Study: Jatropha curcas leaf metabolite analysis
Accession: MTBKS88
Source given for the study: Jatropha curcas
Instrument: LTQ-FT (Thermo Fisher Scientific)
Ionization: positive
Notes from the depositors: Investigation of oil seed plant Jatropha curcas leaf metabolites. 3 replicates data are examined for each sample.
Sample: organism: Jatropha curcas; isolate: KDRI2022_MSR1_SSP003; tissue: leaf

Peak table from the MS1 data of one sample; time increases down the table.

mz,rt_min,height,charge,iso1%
235.545,28.23,1.1e4,-,-
1140.233,28.23,1.0e4,2,102
285.052,28.23,8.9e3,-,-
311.001,28.23,7.2e3,-,-
935.097,28.23,5.8e3,-,-
935.135,28.23,5.5e3,-,-
692.100,28.23,5.2e3,2,96
459.596,28.23,5.2e3,-,-
468.578,28.23,3.8e3,-,-
329.058,28.23,3.2e3,-,-
1034.466,28.26,8.1e3,2,94
359.746,28.26,4.2e3,-,-
395.076,28.26,4.0e3,-,-
1057.311,28.26,3.2e3,-,-
812.422,28.26,3.1e3,-,-
536.227,28.28,1.7e4,-,-
623.030,28.28,3.5e3,-,-
473.097,28.31,4.4e3,-,-
305.135,28.31,3.8e3,-,-
272.191,28.33,4.6e3,-,-
298.189,28.33,3.5e3,-,-
821.892,28.36,3.2e3,2,71
541.281,28.39,5.1e3,-,-
381.035,28.41,7.9e3,-,-
405.196,28.41,5.5e3,-,-
540.947,28.44,1.1e4,-,-
309.004,28.44,6.7e3,-,-
470.357,28.44,5.9e3,-,-
812.992,28.44,4.6e3,-,-
382.029,28.44,4.6e3,-,-
631.263,28.44,4.4e3,-,-
266.233,28.44,4.2e3,-,-
1123.725,28.44,3.9e3,-,-
814.989,28.47,1.1e4,1,35
304.634,28.47,7.6e3,-,-
405.459,28.47,4.7e3,-,-
843.455,28.47,4.1e3,-,-
816.970,28.47,3.8e3,-,-
271.188,28.50,1.8e4,-,-
1124.649,28.50,7.2e3,-,-
814.944,28.50,3.4e3,-,-
816.942,28.50,3.4e3,-,-
821.391,28.50,3.1e3,-,-
817.990,28.53,3.7e3,-,-
814.972,28.53,3.3e3,-,-
608.268,28.53,3.2e3,-,-
818.984,28.56,6.7e3,-,-
405.459,28.56,5.4e3,-,-
832.898,28.56,3.3e3,-,-
304.642,28.61,1.2e4,2,43
249.206,28.61,1.0e4,-,-
266.233,28.61,5.8e3,-,-
405.196,28.61,5.3e3,2,39
242.129,28.61,4.7e3,-,-
415.449,28.61,4.4e3,-,-
309.004,28.64,7.1e3,-,-
311.995,28.66,1.3e4,-,-
539.077,28.69,9.9e3,-,-
382.029,28.69,5.8e3,-,-
298.189,28.69,4.4e3,-,-
596.069,28.69,3.3e3,-,-
224.549,28.72,1.8e4,2,24
224.554,28.74,2.1e4,2,15
981.163,28.74,1.9e4,1,42
224.553,28.74,1.5e4,2,40
1367.292,28.74,1.3e4,1,60
919.136,28.74,1.3e4,1,46
224.556,28.74,1.1e4,2,28
1345.310,28.74,1.1e4,-,-
897.190,28.74,1.0e4,-,-
1034.467,28.74,9.2e3,2,93
897.156,28.74,8.9e3,1,47
224.548,28.74,8.3e3,-,-
692.634,28.74,7.7e3,-,-
579.066,28.74,6.4e3,-,-
329.066,28.74,5.9e3,-,-
558.110,28.74,5.2e3,-,-
488.595,28.74,4.9e3,-,-
224.557,28.74,4.9e3,-,-
534.099,28.74,4.4e3,-,-
981.097,28.74,3.4e3,-,-
271.188,28.77,2.1e4,1,23
1057.383,28.77,1.4e4,1,61
468.082,28.77,1.3e4,2,58
236.184,28.77,1.3e4,-,-
919.171,28.77,1.1e4,1,41
585.081,28.77,7.1e3,-,-
266.530,28.77,3.8e3,-,-
359.746,28.79,4.5e3,-,-
311.001,28.84,5.7e3,-,-
818.915,28.84,3.6e3,-,-
540.612,28.87,1.7e4,-,-
307.994,28.87,1.5e4,1,13
380.022,28.87,1.3e4,-,-
468.236,28.87,1.3e4,-,-
304.641,28.87,1.1e4,-,-
470.357,28.87,5.4e3,-,-
405.447,28.87,5.2e3,-,-
405.196,28.87,5.0e3,-,-
681.295,28.92,8.5e3,-,-
676.339,28.92,4.9e3,-,-
565.156,28.97,3.0e3,-,-
236.184,29.01,1.8e4,-,-
811.402,29.01,1.3e4,-,-
249.206,29.01,8.2e3,-,-
305.136,29.01,7.1e3,-,-
1120.730,29.01,5.5e3,-,-
236.182,29.01,5.0e3,-,-
608.275,29.01,4.8e3,2,54
266.233,29.01,4.6e3,-,-
229.141,29.01,4.0e3,-,-
304.641,29.03,1.4e4,-,-
235.183,29.03,1.1e4,-,-
405.196,29.03,6.6e3,2,28
625.276,29.06,1.8e4,-,-
821.407,29.06,1.7e4,2,87
540.947,29.06,1.2e4,-,-
534.212,29.06,1.0e4,-,-
309.004,29.06,7.8e3,-,-
570.325,29.06,7.3e3,-,-
1126.689,29.06,6.4e3,-,-
304.630,29.06,5.0e3,-,-
810.338,29.06,4.9e3,-,-
415.449,29.06,4.7e3,-,-
376.022,29.06,4.4e3,-,-
832.398,29.06,4.1e3,-,-
1118.724,29.09,1.8e4,1,69
553.262,29.09,1.4e4,3,123
304.634,29.09,8.8e3,-,-
347.168,29.09,7.8e3,-,-
415.198,29.09,7.3e3,-,-
815.993,29.09,7.0e3,-,-
610.212,29.09,6.9e3,-,-
843.456,29.09,6.8e3,-,-
405.447,29.09,5.8e3,-,-
631.263,29.09,5.5e3,-,-
391.284,29.09,3.2e3,-,-
309.991,29.11,1.0e4,1,21
405.459,29.11,7.4e3,-,-
405.208,29.11,7.3e3,-,-
305.142,29.11,7.2e3,-,-
817.990,29.11,6.4e3,-,-
1103.703,29.11,5.0e3,-,-
821.893,29.11,4.4e3,-,-
298.189,29.11,3.5e3,-,-
821.863,29.11,3.4e3,2,55
641.272,29.11,3.3e3,-,-
607.241,29.11,3.0e3,-,-
296.971,29.14,3.9e3,-,-
539.550,29.14,3.2e3,-,-
614.206,29.20,3.2e3,-,-
304.635,29.23,7.3e3,-,-
818.413,29.23,4.9e3,-,-
492.339,29.25,4.1e3,-,-
405.459,29.28,5.5e3,-,-
819.987,29.28,3.6e3,-,-
607.256,29.28,3.4e3,-,-
649.269,29.31,1.5e4,-,-
541.282,29.31,6.4e3,-,-
608.267,29.31,5.1e3,-,-
635.297,29.31,3.7e3,-,-
294.264,29.31,3.0e3,-,-
271.189,29.34,1.5e4,-,-
644.313,29.34,1.0e4,-,-
381.036,29.39,9.3e3,-,-
405.458,29.39,4.4e3,-,-
359.755,29.42,3.3e3,-,-
539.598,29.47,3.3e3,-,-
271.188,29.50,2.2e4,-,-
811.403,29.50,1.1e4,-,-
818.984,29.50,1.1e4,-,-
570.325,29.50,7.3e3,-,-
304.634,29.50,7.3e3,-,-
305.136,29.50,6.1e3,-,-
816.942,29.50,4.6e3,-,-
820.980,29.50,3.8e3,-,-
378.045,29.50,3.2e3,-,-
309.004,29.53,7.4e3,-,-
579.271,29.53,3.5e3,-,-
612.209,29.55,8.1e3,-,-
470.357,29.55,7.8e3,-,-
415.449,29.55,4.7e3,-,-
609.304,29.55,4.0e3,-,-
821.893,29.55,3.3e3,-,-
311.995,29.58,1.7e4,-,-
236.184,29.58,1.7e4,-,-
304.641,29.58,1.2e4,2,46
381.036,29.58,1.1e4,-,-
304.634,29.58,8.8e3,-,-
405.208,29.58,7.3e3,-,-
305.135,29.58,6.6e3,-,-
405.459,29.58,5.8e3,-,-
236.180,29.58,5.7e3,-,-
266.233,29.58,5.5e3,-,-
298.189,29.58,3.6e3,-,-
561.818,29.58,3.3e3,2,81
203.096,29.58,3.1e3,-,-
817.974,29.58,3.0e3,-,-
818.915,29.58,2.9e3,-,-
1125.652,29.61,4.0e3,-,-
269.808,29.61,3.2e3,-,-
311.001,29.69,6.2e3,-,-
821.362,29.69,3.0e3,-,-
814.973,29.75,5.3e3,-,-
739.239,29.75,3.2e3,-,-
812.992,29.78,9.3e3,-,-
552.222,29.78,7.4e3,-,-
405.208,29.78,6.1e3,-,-
405.459,29.78,5.9e3,-,-
814.945,29.78,4.8e3,-,-
579.171,29.80,1.1e4,-,-
236.184,29.83,1.9e4,-,-
1124.649,29.88,8.6e3,-,-
309.004,29.88,6.0e3,-,-
551.352,29.88,4.2e3,-,-
415.449,29.91,4.2e3,-,-
837.345,29.94,6.3e3,-,-
818.968,29.94,3.8e3,-,-
266.233,29.97,4.4e3,-,-
814.989,30.02,1.9e4,-,-
561.840,30.02,6.3e3,2,64
405.196,30.02,6.1e3,-,-
553.930,30.02,5.8e3,-,-
816.970,30.02,5.3e3,-,-
610.299,30.02,5.3e3,-,-
579.270,30.02,4.8e3,-,-
626.279,30.02,4.5e3,-,-
1123.726,30.02,4.1e3,-,-
813.996,30.02,3.6e3,-,-
469.354,30.05,2.2e4,1,33
816.986,30.05,2.0e4,-,-
304.634,30.05,9.0e3,-,-
405.208,30.05,6.2e3,-,-
415.198,30.05,5.4e3,-,-
821.391,30.05,3.6e3,-,-
382.029,30.08,6.8e3,-,-
541.281,30.08,6.2e3,-,-
552.202,30.13,3.3e3,-,-
734.292,30.13,3.3e3,-,-
552.223,30.16,2.2e4,1,21
304.637,30.16,7.2e3,-,-
266.233,30.16,5.3e3,-,-
469.354,30.18,2.0e4,-,-
692.334,30.18,3.0e3,-,-
309.004,30.21,6.7e3,-,-
541.282,30.21,5.2e3,-,-
272.191,30.21,4.1e3,-,-
304.641,30.24,1.1e4,2,49
236.180,30.24,5.7e3,-,-
405.458,30.24,4.9e3,-,-
491.286,30.24,4.8e3,-,-
539.590,30.27,4.1e3,-,-
697.289,30.27,4.0e3,1,53
1125.603,30.29,3.8e3,-,-
611.161,30.32,4.7e3,-,-
341.116,30.35,4.2e3,-,-
821.894,30.35,4.2e3,2,55
359.731,30.35,3.9e3,-,-
633.143,30.35,3.2e3,-,-
625.261,30.38,4.8e3,-,-
341.118,30.41,2.0e4,-,-
665.252,30.41,1.9e4,-,-
665.233,30.41,1.8e4,1,28
589.155,30.41,1.1e4,-,-
727.234,30.41,9.5e3,-,-
405.208,30.41,6.6e3,-,-
607.258,30.41,6.5e3,-,-
661.300,30.41,5.5e3,-,-
332.624,30.41,5.5e3,-,-
625.244,30.41,5.3e3,-,-
405.447,30.41,5.1e3,-,-
341.110,30.41,4.6e3,-,-
469.354,30.44,2.1e4,1,36
611.137,30.44,6.9e3,-,-
382.029,30.44,5.6e3,-,-
415.198,30.44,3.8e3,-,-
271.189,30.47,1.6e4,-,-
237.187,30.50,3.5e3,-,-
552.202,30.52,8.2e3,-,-
208.039,30.52,8.2e3,-,-
405.196,30.52,4.2e3,-,-
203.096,30.52,3.7e3,-,-
552.215,30.55,7.6e3,-,-
379.029,30.55,5.9e3,-,-
313.071,30.57,1.2e4,-,-
811.875,30.57,3.9e3,-,-
1101.742,30.57,3.0e3,-,-
949.151,30.59,9.2e3,-,-
217.057,30.59,8.6e3,-,-
297.573,30.59,7.1e3,-,-
1041.359,30.62,5.4e3,-,-
313.064,30.62,4.7e3,-,-
884.194,30.64,1.9e4,2,95
415.102,30.64,1.5e4,-,-
558.092,30.64,1.4e4,1,47
452.086,30.64,1.2e4,-,-
563.071,30.64,1.0e4,-,-
1335.274,30.64,1.0e4,-,-
1100.247,30.64,9.0e3,2,114
903.148,30.64,7.5e3,-,-
271.183,30.64,6.7e3,-,-
455.095,30.64,6.5e3,-,-
909.183,30.64,6.5e3,-,-
311.001,30.64,6.4e3,-,-
359.744,30.64,6.4e3,-,-
668.612,30.64,5.4e3,-,-
865.203,30.66,1.4e4,1,74
865.170,30.66,1.4e4,1,57
542.115,30.66,7.2e3,-,-
949.113,30.66,7.1e3,-,-
271.186,30.66,5.2e3,-,-
884.140,30.66,4.8e3,-,-
950.152,30.66,4.5e3,-,-
208.037,30.66,3.7e3,-,-
903.167,30.69,2.0e4,1,66
517.048,30.69,1.3e4,-,-
1026.469,30.69,1.2e4,2,125
569.086,30.69,8.2e3,-,-
518.104,30.69,7.1e3,-,-
229.141,30.69,6.6e3,-,-
216.559,30.71,2.1e4,2,39
518.069,30.71,1.6e4,-,-
297.574,30.71,1.0e4,-,-
447.221,30.71,1.0e4,-,-
304.641,30.71,9.9e3,-,-
309.991,30.71,9.3e3,-,-
523.082,30.71,7.5e3,-,-
217.054,30.71,3.0e3,-,-
897.340,30.73,1.8e4,1,53
429.211,30.73,1.3e4,-,-
935.288,30.73,1.2e4,-,-
491.336,30.73,9.0e3,-,-
405.459,30.73,4.6e3,-,-
433.130,30.73,4.5e3,-,-
272.191,30.73,4.2e3,-,-
447.223,30.76,2.2e4,-,-
235.182,30.76,1.2e4,-,-
468.147,30.76,1.1e4,-,-
243.608,30.76,8.6e3,-,-
465.233,30.78,2.2e4,-,-
482.244,30.78,2.2e4,1,18
482.254,30.78,1.8e4,1,33
429.212,30.78,1.7e4,-,-
549.186,30.78,1.7e4,-,-
311.995,30.78,1.6e4,-,-
285.170,30.78,1.4e4,-,-
380.028,30.78,1.3e4,-,-
249.206,30.78,7.7e3,-,-
243.603,30.78,7.2e3,-,-
470.357,30.78,7.0e3,-,-
405.196,30.78,5.3e3,-,-
382.029,30.78,5.0e3,-,-
1120.730,30.78,4.8e3,-,-
465.219,30.78,4.1e3,-,-
447.209,30.78,4.0e3,-,-
252.089,30.78,3.7e3,-,-
811.876,30.78,3.3e3,-,-
555.202,30.80,9.2e3,-,-
243.608,30.80,8.4e3,-,-
241.130,30.80,5.0e3,-,-
311.988,30.80,4.8e3,-,-
304.642,30.83,8.3e3,-,-
570.326,30.86,6.1e3,2,63
1124.650,30.88,8.1e3,-,-
304.636,30.88,6.9e3,-,-
541.281,30.88,6.6e3,-,-
822.409,30.88,5.9e3,-,-
611.263,30.88,4.1e3,-,-
405.465,30.88,3.2e3,-,-
379.039,30.91,2.3e4,-,-
469.354,30.91,1.9e4,-,-
552.222,30.91,1.9e4,1,18
814.989,30.91,1.3e4,1,37
249.206,30.91,9.2e3,-,-
208.039,30.91,6.8e3,-,-
818.984,30.91,5.5e3,-,-
608.267,30.91,5.4e3,-,-
816.943,30.91,4.6e3,-,-
553.930,30.91,4.5e3,-,-
816.970,30.91,3.5e3,-,-
304.634,30.93,8.8e3,-,-
1125.601,30.96,3.1e3,-,-
595.178,30.99,7.8e3,-,-
470.357,30.99,5.3e3,-,-
561.840,30.99,5.1e3,-,-
595.142,31.02,2.2e4,1,42
596.160,31.02,6.9e3,-,-
208.039,31.02,5.3e3,-,-
617.123,31.02,4.7e3,-,-
561.818,31.02,3.7e3,2,69
551.351,31.02,3.2e3,-,-
533.614,31.05,1.0e4,-,-
313.069,31.05,7.9e3,-,-
298.189,31.05,4.1e3,-,-
203.096,31.05,3.0e3,-,-
1049.255,31.07,1.5e4,-,-
277.561,31.07,8.6e3,-,-
227.546,31.09,9.0e3,-,-
812.421,31.09,4.2e3,-,-
1026.469,31.12,1.1e4,1,89
